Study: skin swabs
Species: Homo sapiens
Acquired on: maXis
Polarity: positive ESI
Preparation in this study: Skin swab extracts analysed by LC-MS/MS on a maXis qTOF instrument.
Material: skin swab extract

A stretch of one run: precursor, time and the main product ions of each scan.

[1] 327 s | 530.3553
strong (>30%): 468.303 451.292 447.195 445.250 432.184 423.081 413.253 393.287 384.233 333.211 325.150 310.886 291.221 273.225 265.162 248.061 228.157 228.130 215.149 201.041 201.023 188.129 186.087 167.107 101.067
medium (5-30%): 528.318 379.142 341.204 322.278 274.143

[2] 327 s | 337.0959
strong (>30%): 335.220 319.214 301.207 289.222 255.210
medium (5-30%): 324.816 320.240 319.181 318.216 317.202 307.223 294.184 280.841 275.236 275.197 273.213 271.215 257.229 244.204 243.211 243.138 240.237 229.163 224.149 219.176 217.156 215.180 201.125 151.110 150.102 149.129 148.118 147.116 135.111 108.065 97.104

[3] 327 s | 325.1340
strong (>30%): 323.185 306.122 285.271 248.159 233.093 226.217 200.805 142.942 95.084 85.100
medium (5-30%): 285.929

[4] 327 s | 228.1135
strong (>30%): 228.117
medium (5-30%): 204.022 199.145 169.086 163.960 145.927
weak (<5%): 188.085

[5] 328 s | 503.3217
strong (>30%): 458.332 457.332 411.324 393.317
medium (5-30%): 485.363 485.326 440.319 439.317 421.320 412.327 394.313 375.302 306.239 299.206 263.199 256.211 237.184 235.170 207.117 203.175 191.178 189.164 187.143 177.089 168.114 163.149
weak (<5%): 479.277 422.299 376.315 343.192 319.248 314.224 236.164 215.176 205.187 106.075

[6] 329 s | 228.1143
strong (>30%): 209.979 209.190 190.137 154.048 135.941

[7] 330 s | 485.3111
strong (>30%): 457.334 440.320 439.317 412.328 411.323 393.312 241.193 202.167 187.147 153.092
medium (5-30%): 458.329 441.302 397.317 395.256 394.322 341.285 320.247 315.243 302.105 277.196 258.045 256.139 247.163 237.181 228.123 207.143 203.184 201.165 181.124 177.164 159.130 137.127 117.070 101.059 97.099 89.056

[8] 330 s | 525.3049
strong (>30%): 522.340 522.285 513.969 505.342 463.316 457.341 439.309 422.880 411.330 383.087 378.124 355.738 355.145 339.286 339.250 312.219 307.173 301.685 282.176 268.199 254.267 250.168 234.118 233.039 228.121 226.888 209.159 191.129 164.177 140.069 111.085 100.083
medium (5-30%): 521.286 508.367 417.073 199.149

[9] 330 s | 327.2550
strong (>30%): 327.259 325.232 309.239 268.275 248.236 237.060 231.232 195.107 142.937 134.035 109.103
medium (5-30%): 325.147 272.252

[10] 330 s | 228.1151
strong (>30%): 210.153 201.157 186.962

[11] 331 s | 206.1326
strong (>30%): 188.125 170.114 143.999 76.076
medium (5-30%): 179.126 123.125

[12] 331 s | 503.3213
strong (>30%): 457.329
medium (5-30%): 503.319 501.362 485.321 458.347 437.242 434.285 412.322 411.327 396.183 395.292 394.323 393.307 329.207 320.236 315.980 315.343 295.242 266.147 249.183 248.185 237.183 237.076 236.028 226.216 219.176 217.162 207.141 203.147 195.123 191.125 189.133 189.109 181.164 175.147 89.061

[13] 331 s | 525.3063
strong (>30%): 525.312 523.306 505.117 481.307 402.271 355.162 177.113
medium (5-30%): 522.316 505.158 483.285 482.292 476.397 429.205 423.226 385.880 377.326 339.191 333.006 315.057 243.119 238.135 210.094 189.030 171.122

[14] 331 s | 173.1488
strong (>30%): 155.152 150.020 149.941 123.046 117.085 103.074 83.082
medium (5-30%): 153.913 135.114 132.003 131.973 131.105 89.063 75.041

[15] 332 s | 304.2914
strong (>30%): 212.236 136.111 91.055
medium (5-30%): 275.202 260.250 175.144 167.101 137.112 134.095 114.976 92.055
weak (<5%): 145.095

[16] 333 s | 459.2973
strong (>30%): 441.297 395.300 187.148
medium (5-30%): 457.738 457.316 443.151 442.297 441.347 398.269 397.301 380.265 361.171 353.286 345.160 343.174 335.264 330.167 299.191 285.183 273.145 261.192 255.172 255.142 247.188 217.127 213.164 208.139 197.097 190.095 179.106 177.130 171.088 139.110 133.066 119.090 103.040

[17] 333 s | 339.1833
strong (>30%): 322.189 321.182
medium (5-30%): 337.249 337.158 337.078 323.198 321.256 299.202 274.225 260.265 228.118 228.075 155.092 133.081 123.115
weak (<5%): 334.273 320.004 319.208 303.233 293.102 275.244 255.222 242.123 166.867 88.037

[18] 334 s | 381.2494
strong (>30%): 340.196 339.193 321.184
medium (5-30%): 379.326 343.222 340.133 335.227 325.145 324.067 323.142 321.238 299.212 299.074 292.191 277.179 275.247 243.135 213.124 171.178 165.109 161.019 131.106
weak (<5%): 320.011 303.226

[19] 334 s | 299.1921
strong (>30%): 253.194
medium (5-30%): 281.193 254.198 211.144 197.133 159.117 155.083
weak (<5%): 282.200 264.184 239.146 213.162 212.150 199.140 198.139 183.116 181.101 171.116 169.097 160.119 115.078

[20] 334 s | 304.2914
strong (>30%): 302.307 302.279 286.222 258.230 257.222 243.209 227.173 212.239 193.135 175.149 150.133 147.120 136.109 123.115 117.069 99.116 91.052 85.067
medium (5-30%): 257.996 247.171 247.141 221.154

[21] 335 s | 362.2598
strong (>30%): 360.328 360.294 360.244 345.174 343.212 340.152 327.239 327.161 324.350 322.247 321.232 318.170 309.141 303.232 302.111 300.194 299.210 299.182 257.224 257.158 256.181 253.189 245.081 241.117 239.123 211.155 201.162 193.124 82.946
medium (5-30%): 332.207 320.214 260.200 222.254 213.829

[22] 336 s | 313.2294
strong (>30%): 296.226 295.228 277.216 113.098
medium (5-30%): 306.165 297.195 295.270 278.217 268.275 267.174 232.209 228.117 211.126 207.038 193.105 190.110 185.130 183.151 181.122 173.107 165.131 163.116 157.084 121.101 86.105
weak (<5%): 302.225 296.275 207.130 141.123

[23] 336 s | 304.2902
strong (>30%): 289.113 287.196 286.171 285.228 285.178 263.197 259.235 259.195 257.229 257.181 247.160 234.160 212.236 212.218 205.121 201.159 193.148 191.101 179.109 171.118 165.126 148.127 145.135 133.097 108.089 95.048 83.088
medium (5-30%): 302.224 287.234 258.231 121.098

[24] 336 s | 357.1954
strong (>30%): 355.382 355.148 330.278 323.147 321.240 305.897 295.202 294.243 275.255 260.269 228.151 228.131 224.077 214.001 192.110 175.131 147.079 129.066 107.068 99.114 95.085 85.101

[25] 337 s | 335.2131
strong (>30%): 335.216 271.206 253.190
medium (5-30%): 333.313 333.215 318.206 317.206 301.223 300.081 299.205 289.220 276.051 272.206 271.295 259.165 253.223 233.122 229.200 205.137 202.166 201.163 199.144 191.150 187.142 187.116 185.127 183.121 181.124 173.116 172.123 163.110 159.116 148.125 147.122 145.094
weak (<5%): 254.091

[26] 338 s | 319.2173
strong (>30%): 317.699 273.219 255.211 247.172 213.157 199.151 191.137 169.100 159.119
medium (5-30%): 317.213 302.220 301.224 300.263 300.210 295.680 274.232 273.185 272.034 265.159 260.064 257.222 256.210 252.159 240.228 231.141 213.239 190.146 188.058 187.151 179.096 173.127 167.107 161.102 122.105 121.100 93.067

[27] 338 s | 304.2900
strong (>30%): 302.682 287.198 285.297 260.207 259.237 257.234 254.280 220.142 215.143 213.239 212.249 207.126 193.120 189.092 182.067 177.160 163.068 162.129 157.101 151.074 123.115 112.124 111.056
medium (5-30%): 302.292 285.183 270.215 263.044 258.230 214.193 199.163 127.143

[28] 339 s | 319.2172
strong (>30%): 317.691 273.222
medium (5-30%): 301.216 296.948 291.229 285.182 273.180 272.204 266.178 264.236 262.052 258.278 255.213 254.726 254.194 253.193 222.156 219.177 205.864 199.151 193.123 189.083 174.141 163.052 159.118 147.121 139.114 139.015 137.112 135.113 107.073

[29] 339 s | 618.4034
strong (>30%): 616.409 505.078 393.976 263.220 258.281 177.109 171.174 164.955 133.086 117.091
medium (5-30%): 616.469 615.381 608.697 599.435 578.972 534.989 513.302 484.311 422.155 410.311 402.916 377.227 371.182 368.924 360.974 314.844 297.137 265.914 251.917 251.174 210.115 184.960 161.115 99.038 90.058 89.061

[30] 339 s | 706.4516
strong (>30%): 704.513 703.973 702.797 686.647 680.598 668.173 658.370 646.214 607.795 596.333 551.315 536.558 517.236 493.137 489.112 443.183 435.247 419.210 409.107 399.183 382.259 378.205 377.191 371.232 371.168 369.150 359.057 357.206 339.094 315.192 297.230 271.208 265.168 215.143 193.048 87.045
